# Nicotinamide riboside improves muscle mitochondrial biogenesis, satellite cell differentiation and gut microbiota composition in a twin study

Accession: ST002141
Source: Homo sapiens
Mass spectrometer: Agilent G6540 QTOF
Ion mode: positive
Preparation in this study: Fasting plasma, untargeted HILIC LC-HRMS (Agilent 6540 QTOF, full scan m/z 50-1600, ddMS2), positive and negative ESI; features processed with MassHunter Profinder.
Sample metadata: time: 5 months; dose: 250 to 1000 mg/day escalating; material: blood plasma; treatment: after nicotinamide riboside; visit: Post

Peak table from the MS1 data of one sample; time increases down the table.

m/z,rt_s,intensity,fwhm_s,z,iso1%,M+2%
193.146,101,4.7e2,5,-,-,-
109.076,102,7.2e2,4,-,-,-
257.221,102,5.7e2,6,-,-,-
153.140,102,4.9e2,7,-,-,-
267.132,103,1.0e3,4,-,-,-
336.319,103,8.1e2,7,-,-,-
181.134,103,7.9e2,7,-,-,-
154.071,103,7.6e2,6,-,-,-
777.692,103,7.3e2,4,-,-,-
142.090,103,6.5e2,7,-,-,-
710.206,103,5.9e2,10,-,-,-
707.492,103,5.6e2,22,-,-,-
256.175,103,5.5e2,12,-,-,-
347.316,103,4.8e2,7,-,-,-
359.124,103,4.3e2,11,-,-,-
659.510,103,4.0e2,7,-,-,-
302.197,103,2.0e3,4,-,-,-
173.081,103,1.0e3,4,-,-,-
142.096,103,6.4e2,18,-,-,-
289.187,103,5.5e2,3,-,-,-
130.097,103,4.9e2,2,-,-,-
301.121,103,4.8e2,7,-,-,-
484.408,103,4.2e2,15,-,-,-
464.314,104,2.0e3,4,-,-,-
548.275,104,1.1e3,4,-,-,-
440.277,104,8.8e2,4,-,-,-
528.307,104,8.2e2,5,-,-,-
245.190,104,6.0e2,2,-,-,-
584.257,104,4.7e2,10,-,-,-
224.127,104,4.5e2,6,-,-,-
111.091,104,4.0e2,3,-,-,-
243.184,104,1.7e3,4,-,-,-
485.360,104,7.0e2,5,1,52,-
732.550,104,5.3e2,10,-,-,-
452.315,104,3.9e2,5,-,-,-
524.276,105,1.4e3,4,1,36,-
340.352,105,5.5e2,9,-,-,-
659.517,105,3.9e2,8,-,-,-
220.119,106,5.7e2,4,-,-,-
312.158,106,5.6e2,6,-,-,-
201.161,106,7.2e2,2,-,-,-
494.813,106,6.7e2,9,-,-,-
702.534,106,5.4e2,18,-,-,-
166.072,107,1.5e3,4,-,-,-
252.159,107,6.8e2,4,-,-,-
386.127,107,5.0e2,4,-,-,-
272.234,107,4.5e2,5,-,-,-
251.155,107,4.2e2,18,-,-,-
482.325,107,2.2e3,4,1,41,-
504.306,107,1.3e3,4,1,29,-
239.149,107,9.3e2,20,-,-,-
168.122,107,7.6e2,13,-,-,-
460.280,107,7.1e2,5,-,-,-
214.181,107,5.9e2,9,-,-,-
300.200,107,5.2e2,5,-,-,-
224.176,107,3.9e2,4,-,-,-
242.221,108,5.2e2,4,-,-,-
585.479,108,3.9e2,16,-,-,-
380.207,109,1.6e3,4,-,-,-
285.299,109,6.9e2,16,-,-,-
601.470,109,5.0e2,15,-,-,-
185.165,109,4.9e2,12,-,-,-
585.269,109,4.4e2,4,-,-,-
266.113,109,5.1e2,2,-,-,-
350.326,110,2.4e3,109,-,-,-
279.169,110,7.4e2,6,-,-,-
382.379,110,6.4e2,13,-,-,-
196.147,110,5.5e2,4,-,-,-
365.342,110,5.2e2,9,-,-,-
385.351,110,5.0e2,24,-,-,-
153.101,110,4.7e2,6,-,-,-
398.373,110,4.3e2,38,-,-,-
538.537,110,4.1e2,24,-,-,-
309.299,110,3.9e2,4,-,-,-
226.083,111,2.2e3,4,-,-,-
134.118,111,1.3e3,4,-,-,-
531.218,111,7.9e2,4,-,-,-
193.143,111,6.0e2,8,-,-,-
195.148,111,5.5e2,19,-,-,-
276.196,111,1.1e3,43,-,-,-
279.165,111,7.3e2,4,-,-,-
612.322,111,5.6e2,4,-,-,-
127.123,111,5.1e2,4,-,-,-
213.196,111,5.1e2,18,-,-,-
229.197,111,4.9e2,8,-,-,-
665.463,111,4.1e2,6,-,-,-
500.274,112,1.7e3,5,-,-,-
180.088,112,8.5e2,2,-,-,-
527.318,112,6.6e2,4,-,-,-
272.230,112,6.0e2,11,-,-,-
358.092,112,6.0e2,10,-,-,-
136.050,112,4.4e2,20,-,-,-
260.070,112,8.0e2,4,-,-,-
226.179,112,7.2e2,6,-,-,-
145.985,112,7.2e2,10,-,-,-
381.339,112,6.0e2,35,-,-,-
182.985,112,4.9e2,4,-,-,-
131.162,112,4.1e2,7,-,-,-
139.049,113,9.6e2,7,-,-,-
391.284,113,9.2e2,8,-,-,-
257.222,113,5.6e2,15,-,-,-
156.114,113,5.5e2,15,-,-,-
145.134,113,5.3e2,4,-,-,-
157.170,113,5.1e2,17,-,-,-
163.124,113,4.1e2,7,-,-,-
584.474,114,1.2e3,35,-,-,-
538.350,114,1.1e3,10,-,-,-
287.170,114,8.3e2,3,-,-,-
90.935,114,6.4e2,13,-,-,-
139.052,114,5.7e2,12,-,-,-
262.253,114,5.4e2,16,-,-,-
708.494,114,4.1e2,4,-,-,-
336.315,114,9.2e2,16,-,-,-
485.362,114,5.4e2,4,-,-,-
150.127,114,4.3e2,24,-,-,-
224.174,114,4.2e2,4,-,-,-
181.073,115,1.4e3,4,-,-,-
100.050,115,1.3e3,2,-,-,-
334.137,115,4.7e2,11,-,-,-
148.112,115,4.6e2,15,-,-,-
810.598,115,4.5e2,11,-,-,-
476.276,115,9.9e2,4,-,-,-
243.183,115,7.3e2,4,-,-,-
264.160,115,5.8e2,4,-,-,-
746.563,115,5.1e2,9,-,-,-
537.535,116,1.1e3,43,-,-,-
536.337,116,7.2e2,4,-,-,-
550.291,116,4.7e2,5,-,-,-
155.117,116,4.1e2,14,-,-,-
527.435,117,1.3e3,75,-,-,-
530.323,117,8.4e2,4,-,-,-
301.120,117,6.5e2,8,-,-,-
208.169,117,4.2e2,11,-,-,-
313.156,117,1.0e3,4,-,-,-
175.079,117,6.9e2,4,-,-,-
551.209,117,5.8e2,4,-,-,-
299.140,117,5.1e2,13,-,-,-
280.237,117,4.3e2,4,-,-,-
192.106,118,1.7e3,4,-,-,-
112.039,118,1.4e3,7,-,-,-
310.166,118,6.0e2,4,-,-,-
210.159,118,5.9e2,6,-,-,-
358.096,118,5.9e2,3,-,-,-
570.256,118,5.8e2,5,-,-,-
229.199,118,5.2e2,10,-,-,-
206.117,118,4.5e2,4,-,-,-
89.059,118,3.9e2,4,-,-,-
564.251,118,1.3e3,3,1,51,30
288.125,118,4.8e2,4,-,-,-
382.381,118,4.8e2,11,-,-,-
664.457,119,1.4e3,37,-,-,-
1052.581,119,7.4e2,4,1,49,-
494.811,119,4.3e2,11,-,-,-
235.119,120,1.5e3,3,-,-,-
550.290,120,1.1e3,4,1,37,-
440.385,120,5.8e2,9,-,-,-
316.322,120,5.7e2,22,-,-,-
1049.561,120,5.7e2,3,-,-,-
394.315,120,4.0e2,5,-,-,-
1027.579,120,1.5e3,4,1,56,42
546.255,120,1.1e3,4,1,34,-
336.320,120,7.8e2,7,-,-,-
710.205,120,4.8e2,58,-,-,-
591.180,120,4.4e2,5,-,-,-
546.350,120,4.1e2,13,-,-,-
1003.579,121,2.1e3,3,1,53,41
540.248,121,1.2e3,5,1,35,-
226.178,121,1.0e3,4,-,-,-
174.125,121,8.7e2,5,-,-,-
1025.556,121,7.5e2,3,1,65,-
601.265,121,6.2e2,8,1,42,-
541.451,121,5.4e2,20,-,-,-
171.149,121,5.4e2,29,-,-,-
176.103,122,1.1e3,4,-,-,-
498.400,122,5.2e2,10,-,-,-
525.373,122,4.8e2,7,-,-,-
601.210,122,4.5e2,6,-,-,-
197.130,122,4.1e2,10,-,-,-
170.128,122,4.0e2,21,-,-,-
227.174,122,1.5e3,33,-,-,-
322.286,122,7.3e2,16,-,-,-
199.129,122,7.1e2,35,-,-,-
378.324,122,6.2e2,18,-,-,-
210.164,122,4.9e2,9,-,-,-
172.097,123,5.1e2,5,-,-,-
408.179,123,4.1e2,7,-,-,-
534.316,123,2.3e3,6,1,36,-
983.606,123,1.0e3,5,1,56,-
259.104,123,7.3e2,2,-,-,-
180.100,123,6.3e2,7,-,-,-
347.313,123,4.3e2,22,-,-,-
177.139,124,1.0e3,7,-,-,-
282.279,124,7.1e2,20,-,-,-
312.157,124,6.5e2,13,-,-,-
675.673,124,5.1e2,14,1,51,-
520.277,124,4.6e2,6,-,-,-
178.158,124,4.1e2,6,-,-,-
518.264,125,7.8e2,3,-,-,-
242.222,125,7.5e2,22,-,-,-
961.624,125,6.2e2,4,-,-,-
304.212,125,4.3e2,11,-,-,-
248.092,125,2.4e3,4,-,-,-
148.043,125,1.9e3,9,-,-,-
212.144,125,1.3e3,31,-,-,-
981.593,125,8.1e2,4,1,47,-
112.050,125,7.7e2,5,-,-,-
147.076,125,7.3e2,4,-,-,-
136.075,125,6.7e2,3,-,-,-
959.608,125,6.5e2,4,-,-,-
659.512,125,5.5e2,4,-,-,-
440.386,125,4.0e2,7,-,-,-
378.177,126,1.5e3,6,1,32,-
129.065,126,7.6e2,4,-,-,-
114.091,126,7.2e2,4,-,-,-
157.133,126,6.9e2,29,-,-,-
247.107,126,8.3e2,4,-,-,-
333.299,126,8.3e2,23,-,-,-
296.161,126,7.2e2,5,-,-,-
126.066,127,1.7e3,3,-,-,-
359.124,127,7.6e2,32,-,-,-
251.157,127,4.1e2,9,-,-,-
147.984,127,4.0e2,13,-,-,-
538.539,128,5.5e2,29,-,-,-
283.202,128,4.9e2,4,-,-,-
979.576,128,4.5e2,7,-,-,-
656.319,128,8.5e2,3,-,-,-
468.309,128,7.9e2,5,1,41,-
337.273,128,5.2e2,6,-,-,-
256.177,128,4.4e2,5,-,-,-
200.163,128,4.3e2,14,-,-,-
290.284,128,4.0e2,6,-,-,-
628.499,129,8.4e2,47,-,-,-
148.113,129,6.3e2,2,-,-,-
131.163,129,5.8e2,10,-,-,-
274.165,129,5.4e2,6,-,-,-
516.248,129,1.6e3,5,1,31,-
977.560,129,1.5e3,4,1,40,-
522.257,129,1.3e3,4,-,-,-
577.211,129,5.7e2,4,-,-,-
567.179,129,5.4e2,6,-,-,-
213.148,129,5.3e2,7,-,-,-
568.184,129,5.0e2,3,-,-,-
364.305,129,4.8e2,12,-,-,-
999.537,129,4.7e2,4,-,-,-
300.203,129,4.3e2,13,-,-,-
454.369,129,4.0e2,5,-,-,-
149.108,130,1.9e3,4,-,-,-
337.143,130,1.2e3,4,-,-,-
231.170,130,7.3e2,4,-,-,-
333.145,130,6.2e2,6,-,-,-
142.095,130,6.1e2,8,-,-,-
243.205,130,5.1e2,20,-,-,-
585.475,130,5.0e2,29,-,-,-
357.689,131,1.4e3,4,2,37,-
119.089,131,4.8e2,12,-,-,-
697.339,131,1.8e3,4,1,43,-
931.580,131,9.6e2,4,1,63,-
953.557,131,6.8e2,3,1,39,-
245.188,132,1.4e3,3,-,-,-
282.282,132,9.3e2,4,-,-,-
322.281,132,7.4e2,16,-,-,-
318.184,133,9.8e2,4,-,-,-
492.250,133,7.2e2,4,-,-,-
203.064,133,7.1e2,10,-,-,-
155.117,133,5.1e2,9,-,-,-
436.284,133,4.9e2,4,-,-,-
117.101,133,4.4e2,9,-,-,-
272.231,133,4.3e2,9,-,-,-
313.328,133,4.1e2,9,-,-,-
498.260,133,1.1e3,4,1,37,-
322.287,133,6.0e2,19,-,-,-
154.097,133,5.5e2,4,-,-,-
929.560,133,5.2e2,4,-,-,-
280.238,133,4.9e2,6,-,-,-
498.349,133,4.3e2,3,-,-,-
230.140,134,1.7e3,4,-,-,-
332.207,134,7.4e2,7,-,-,-
224.131,134,6.2e2,6,-,-,-
319.284,134,5.2e2,23,-,-,-
386.124,134,4.8e2,29,-,-,-
381.341,134,4.3e2,9,-,-,-
457.161,134,3.9e2,10,-,-,-
679.510,134,6.0e2,14,-,-,-
214.183,134,5.5e2,5,-,-,-
364.144,135,5.7e2,31,-,-,-
688.521,135,5.7e2,9,-,-,-
333.302,135,5.3e2,5,-,-,-
159.066,135,4.9e2,3,-,-,-
186.114,135,4.2e2,5,-,-,-
213.145,135,4.1e2,7,-,-,-
356.075,135,3.9e2,5,-,-,-
271.093,136,1.8e3,4,-,-,-
452.277,136,9.9e2,5,-,-,-
336.314,136,9.2e2,16,-,-,-
199.131,136,7.4e2,7,-,-,-
289.294,136,6.5e2,7,-,-,-
474.261,136,5.9e2,4,-,-,-
301.118,136,4.9e2,7,-,-,-
153.138,136,4.4e2,12,-,-,-
601.474,136,4.2e2,3,-,-,-
299.140,136,9.3e2,6,-,-,-
142.096,136,5.9e2,16,-,-,-
229.199,137,7.9e2,4,-,-,-
90.092,137,6.4e2,2,-,-,-
716.550,137,4.3e2,12,-,-,-
210.164,137,4.3e2,10,-,-,-
182.093,137,1.4e3,4,-,-,-
285.297,137,6.9e2,33,-,-,-
296.150,138,1.1e3,5,-,-,-
302.198,138,7.6e2,3,-,-,-
544.336,138,3.9e2,9,-,-,-
466.301,139,6.2e2,4,-,-,-
428.388,139,4.7e2,4,-,-,-
521.343,139,4.4e2,12,-,-,-
336.318,139,7.7e2,4,-,-,-
498.399,139,5.5e2,10,-,-,-
257.222,139,5.4e2,7,-,-,-
488.279,139,4.7e2,4,-,-,-
347.314,139,4.7e2,4,-,-,-
133.076,139,4.3e2,14,-,-,-
354.338,139,4.2e2,4,-,-,-
334.303,139,4.2e2,5,-,-,-
182.985,139,4.0e2,9,-,-,-
702.537,140,6.8e2,35,-,-,-
158.963,140,4.5e2,20,-,-,-
484.409,140,3.9e2,8,-,-,-
266.223,140,8.5e2,3,-,-,-
351.330,140,8.4e2,10,-,-,-
195.148,140,5.5e2,12,-,-,-
341.133,140,5.1e2,4,-,-,-
243.208,140,5.1e2,4,-,-,-
302.195,141,8.0e2,3,-,-,-
476.275,141,6.5e2,4,-,-,-
381.337,141,4.7e2,5,-,-,-
398.371,141,4.2e2,2,-,-,-
336.315,142,1.0e3,34,-,-,-
665.461,142,4.2e2,28,-,-,-
210.160,142,6.7e2,6,-,-,-
172.096,142,6.6e2,10,-,-,-
224.127,142,5.1e2,4,-,-,-
484.306,143,7.0e2,6,-,-,-
760.582,143,6.6e2,11,1,47,-
136.051,143,4.8e2,5,-,-,-
251.185,143,4.7e2,13,-,-,-
708.492,144,4.5e2,6,-,-,-
251.152,144,4.4e2,5,-,-,-
193.143,144,6.2e2,26,-,-,-
363.310,145,7.4e2,7,-,-,-
782.567,145,5.9e2,23,-,-,-
283.173,145,4.5e2,6,-,-,-
358.093,145,9.0e2,7,-,-,-
541.449,145,7.4e2,8,-,-,-
109.076,145,7.0e2,10,-,-,-
372.274,145,5.6e2,9,-,-,-
243.205,145,5.3e2,12,-,-,-
388.259,145,5.1e2,7,-,-,-
290.286,146,6.6e2,5,-,-,-
309.298,146,4.8e2,24,-,-,-
334.138,146,4.3e2,3,-,-,-
746.565,146,4.0e2,6,-,-,-
615.487,147,6.9e2,97,-,-,-
195.185,147,5.6e2,28,-,-,-
340.351,147,5.6e2,4,-,-,-
359.124,147,7.5e2,4,-,-,-
199.133,147,7.1e2,4,-,-,-
242.221,147,6.9e2,6,-,-,-
365.342,147,5.2e2,6,-,-,-
523.286,147,4.6e2,5,-,-,-
300.199,147,4.5e2,7,-,-,-
494.810,147,4.3e2,11,-,-,-
440.385,148,5.2e2,16,-,-,-
325.201,148,4.9e2,10,-,-,-
196.141,148,4.2e2,8,-,-,-
326.147,148,9.7e2,5,-,-,-
146.117,148,7.4e2,5,-,-,-
237.233,148,7.0e2,18,-,-,-
309.296,148,4.5e2,7,-,-,-
702.537,148,4.2e2,7,-,-,-
659.514,148,4.1e2,6,-,-,-
250.177,149,5.1e2,7,-,-,-
672.526,149,4.2e2,14,-,-,-
428.336,150,1.0e3,9,-,-,-
210.160,150,5.2e2,2,-,-,-
352.325,150,4.7e2,8,-,-,-
277.197,150,4.2e2,9,-,-,-
148.112,150,4.0e2,4,-,-,-
181.169,150,3.9e2,8,-,-,-
262.252,150,6.3e2,32,-,-,-
488.297,150,6.1e2,5,-,-,-
229.197,150,5.4e2,11,-,-,-
172.097,150,4.3e2,4,-,-,-
675.675,151,5.0e2,7,-,-,-
406.329,151,4.7e2,16,-,-,-
62.929,151,3.9e2,16,-,-,-
234.095,152,5.0e2,7,-,-,-
759.574,152,4.5e2,15,-,-,-
153.138,152,4.2e2,15,-,-,-
199.129,153,6.6e2,5,-,-,-
234.222,153,5.6e2,5,-,-,-
330.097,153,4.7e2,7,-,-,-
